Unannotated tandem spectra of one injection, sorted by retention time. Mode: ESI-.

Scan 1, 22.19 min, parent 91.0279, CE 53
Peak m/z  Height
57.7960   100

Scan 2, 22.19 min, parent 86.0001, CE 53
Peak m/z  Height
50.0825   29
59.1372   27
86.0001   100

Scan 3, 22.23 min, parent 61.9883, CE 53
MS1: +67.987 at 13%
Peak m/z  Height
61.9884   100

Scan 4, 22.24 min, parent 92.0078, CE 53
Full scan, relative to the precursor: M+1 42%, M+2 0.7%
Peak m/z  Height
77.7894   100
80.4382   97

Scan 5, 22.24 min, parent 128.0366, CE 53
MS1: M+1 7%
Peak m/z  Height
77.0083   10
121.0534  10
125.8336  11
128.0367  100

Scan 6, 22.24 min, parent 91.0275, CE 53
Peak m/z  Height
52.4224   89
58.6470   94
62.6412   85
78.2935   91
82.1080   100

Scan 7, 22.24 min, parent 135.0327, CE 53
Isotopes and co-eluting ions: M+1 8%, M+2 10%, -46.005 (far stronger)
Peak m/z  Height
65.0149   33
66.0099   17
72.0959   7
89.0255   30
91.9910   12
92.0263   100
135.0329  44

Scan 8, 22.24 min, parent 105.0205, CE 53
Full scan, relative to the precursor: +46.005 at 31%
Peak m/z  Height
59.0138   100
85.9169   8
91.9923   11
105.0211  9

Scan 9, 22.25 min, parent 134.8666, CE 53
Peak m/z  Height
65.0146   35
89.0252   37
92.0262   100
134.8669  90

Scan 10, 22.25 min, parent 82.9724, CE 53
Peak m/z  Height
52.5558   100

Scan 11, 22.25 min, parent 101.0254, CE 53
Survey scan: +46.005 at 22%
Peak m/z  Height
62.2913   90
76.6566   100

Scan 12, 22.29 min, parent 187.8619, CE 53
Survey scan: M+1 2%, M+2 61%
Peak m/z  Height
61.9883   100
141.8694  60
159.8800  41
187.8621  7

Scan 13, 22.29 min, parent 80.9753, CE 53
Peak m/z  Height
71.7803   100
73.0770   77
77.1241   91

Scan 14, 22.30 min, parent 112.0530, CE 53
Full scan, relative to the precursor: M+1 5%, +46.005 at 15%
Peak m/z  Height
57.0515   10
86.1750   9
94.5017   9
112.0531  100

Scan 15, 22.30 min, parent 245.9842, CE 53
Peak m/z  Height
61.9883   100

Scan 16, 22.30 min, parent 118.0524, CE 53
Peak m/z  Height
51.5161   53
56.7562   60
63.5253   59
69.0577   57
74.0250   100
75.4838   68
81.8535   61
91.9889   73
98.6564   67

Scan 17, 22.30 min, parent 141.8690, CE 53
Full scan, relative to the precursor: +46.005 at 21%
Peak m/z  Height
51.3925   63
53.5246   78
73.4115   68
83.6384   79
88.2696   76
91.9919   100
95.5413   75
108.2644  73

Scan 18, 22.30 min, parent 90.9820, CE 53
Peak m/z  Height
52.9263   77
56.0621   86
64.9819   100
65.0651   73
65.0692   72
67.9785   82
71.0993   86
71.1032   89
78.9196   81
81.0668   98
86.9420   92

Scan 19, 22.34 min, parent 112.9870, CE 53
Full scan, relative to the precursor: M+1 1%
Peak m/z  Height
68.9959   100

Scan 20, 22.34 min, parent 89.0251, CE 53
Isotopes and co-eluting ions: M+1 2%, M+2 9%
Peak m/z  Height
71.0141   2
71.9250   2
87.0095   2
89.0252   100

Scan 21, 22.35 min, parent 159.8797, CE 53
Peak m/z  Height
61.9884   74
67.0561   12
91.9899   15
141.8695  100
159.8800  76

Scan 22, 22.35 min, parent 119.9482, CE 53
Peak m/z  Height
57.1233   4
58.1958   4
61.9883   100
72.4072   5
89.1218   4

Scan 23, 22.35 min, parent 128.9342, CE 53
Peak m/z  Height
80.0822   19
81.0118   21
84.9437   100
91.9938   22

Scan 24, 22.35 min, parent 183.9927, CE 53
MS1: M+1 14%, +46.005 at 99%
Peak m/z  Height
57.9757   27
63.9306   6
68.9959   100
69.0202   7
69.9993   49
77.0108   7
79.1030   7
91.9920   10
112.9872  12
113.9904  21
139.1757  8
147.9258  7

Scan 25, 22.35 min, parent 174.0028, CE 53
Peak m/z  Height
61.9883   100
64.9082   6
70.9588   7
75.8753   6
75.9617   8
91.9911   13

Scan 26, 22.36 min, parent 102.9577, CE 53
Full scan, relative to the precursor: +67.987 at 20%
Peak m/z  Height
50.4343   84
59.0139   100
62.8784   87
69.5403   79

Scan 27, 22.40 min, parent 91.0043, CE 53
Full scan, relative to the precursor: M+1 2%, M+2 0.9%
Peak m/z  Height
50.6416   80
60.4916   91
65.9966   91
78.9975   100

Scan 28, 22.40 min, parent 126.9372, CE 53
Peak m/z  Height
68.4214   9
82.9466   100
92.1101   9
107.3535  9
110.4019  9
110.6101  9
113.9213  10
123.3757  10

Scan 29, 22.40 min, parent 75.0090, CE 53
Peak m/z  Height
59.2716   12
68.7986   11
73.2499   12
75.0091   100

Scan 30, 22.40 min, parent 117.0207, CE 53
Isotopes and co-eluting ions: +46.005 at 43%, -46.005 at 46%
Peak m/z  Height
55.0033   16
59.7267   16
60.4683   15
73.0296   100
73.1727   16
73.4468   14
76.7067   15
105.5998  20
117.0206  19

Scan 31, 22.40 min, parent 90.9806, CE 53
Peak m/z  Height
53.9214   100

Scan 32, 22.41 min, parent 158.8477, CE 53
Peak m/z  Height
91.9927   100
115.9814  31
125.9717  29
158.8486  97

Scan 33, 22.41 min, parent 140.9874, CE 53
Peak m/z  Height
91.9919   100
96.0080   81
97.8470   99

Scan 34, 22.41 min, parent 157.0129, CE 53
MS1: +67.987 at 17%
Peak m/z  Height
59.9629   22
64.9380   25
89.0252   100
91.9918   38

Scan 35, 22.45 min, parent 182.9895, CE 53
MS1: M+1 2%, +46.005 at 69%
Peak m/z  Height
68.9958   100
112.9871  23

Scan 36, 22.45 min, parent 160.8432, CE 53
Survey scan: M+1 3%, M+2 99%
Peak m/z  Height
91.9885   2
99.4024   2
151.8681  2
160.8435  100

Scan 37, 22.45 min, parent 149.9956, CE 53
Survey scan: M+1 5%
Peak m/z  Height
76.1036   84
78.8831   78
91.9905   90
149.9968  100

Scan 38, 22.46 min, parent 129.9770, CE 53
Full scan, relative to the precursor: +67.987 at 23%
Peak m/z  Height
61.9884   100
91.1238   3
91.9917   7
118.8749  4

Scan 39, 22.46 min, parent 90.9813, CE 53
Peak m/z  Height
66.6432   96
78.5042   100

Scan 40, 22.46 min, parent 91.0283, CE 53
Peak m/z  Height
52.8362   100

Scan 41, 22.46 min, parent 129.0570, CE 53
Peak m/z  Height
50.7457   17
51.1954   22
69.6821   18
83.6424   24
84.9438   100
91.9933   31

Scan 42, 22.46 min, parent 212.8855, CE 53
Peak m/z  Height
61.9884   66
91.9898   19
120.9004  100
173.1108  14
182.8310  13
184.9028  16

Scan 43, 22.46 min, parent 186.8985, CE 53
Peak m/z  Height
51.0006   7
61.9884   100
91.9909   11
96.0127   9
122.8955  44
132.0311  10
170.1338  8
186.9002  11

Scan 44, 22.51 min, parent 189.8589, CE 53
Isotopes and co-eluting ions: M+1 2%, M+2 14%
Peak m/z  Height
61.9884   100
143.8665  66
161.8771  49
189.8591  7

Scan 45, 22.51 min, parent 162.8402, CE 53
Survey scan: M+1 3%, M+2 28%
Peak m/z  Height
61.9883   10
76.8848   2
91.9893   4
162.8405  100

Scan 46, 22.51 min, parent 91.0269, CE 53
Peak m/z  Height
51.5620   82
66.6980   85
76.6871   100

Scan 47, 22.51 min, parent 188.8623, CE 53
Peak m/z  Height
61.9883   100
62.9852   17
124.8924  22
142.8700  35
152.1745  14
160.8804  25

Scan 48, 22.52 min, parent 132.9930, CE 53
Peak m/z  Height
52.9473   17
68.9959   100
72.0789   20
83.0092   23
112.0832  22

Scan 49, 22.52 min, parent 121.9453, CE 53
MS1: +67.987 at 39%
Peak m/z  Height
61.9884   100
62.0352   9
66.9427   11
94.0310   28

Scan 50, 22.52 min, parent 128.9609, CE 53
Peak m/z  Height
58.0016   13
82.6428   15
84.9436   100
86.7139   13
91.9936   17
123.4588  15

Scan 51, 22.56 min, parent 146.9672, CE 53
Peak m/z  Height
61.9883   100

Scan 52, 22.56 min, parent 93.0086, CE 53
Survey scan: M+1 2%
Peak m/z  Height
63.9968   95
65.0145   99
82.0619   100

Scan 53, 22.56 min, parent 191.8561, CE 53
Peak m/z  Height
52.9960   5
61.9884   100
64.8844   5
88.1009   5
91.9914   12
145.8639  53
161.0261  5
163.8748  30
191.8555  8

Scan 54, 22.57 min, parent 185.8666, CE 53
Peak m/z  Height
57.9756   21
61.9884   100
72.9011   9
132.9575  11
139.8742  75
147.1524  10
157.8848  50

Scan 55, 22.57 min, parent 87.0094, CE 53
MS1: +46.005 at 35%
Peak m/z  Height
60.9275   55
64.4880   50
67.1795   58
74.7501   55
87.0095   100

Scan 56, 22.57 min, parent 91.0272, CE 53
Peak m/z  Height
90.1795   100

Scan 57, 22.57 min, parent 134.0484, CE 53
Peak m/z  Height
84.1173   11
91.9901   15
92.0264   17
107.0379  33
121.0090  11
134.0483  100

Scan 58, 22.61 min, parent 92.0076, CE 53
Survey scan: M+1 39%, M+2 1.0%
Peak m/z  Height
71.3400   100

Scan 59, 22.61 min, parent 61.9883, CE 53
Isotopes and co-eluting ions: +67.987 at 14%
Peak m/z  Height
61.9883   100

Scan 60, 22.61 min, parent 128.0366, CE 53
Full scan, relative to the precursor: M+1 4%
Peak m/z  Height
82.8970   8
84.9669   10
91.9911   23
128.0368  100

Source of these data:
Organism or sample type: Mus musculus
Acquired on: Thermo Q Exactive Orbitrap
Time: 4 h after injection
Material: duodenum intestinal content
Treatment: vehicle (saline)
This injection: treatment group: Vehicle; sample source: Intestinal content; chromatography: HILIC; Merck SeQuant ZIC-HILIC (150 x 2.1 mm, 5 µm)
Title: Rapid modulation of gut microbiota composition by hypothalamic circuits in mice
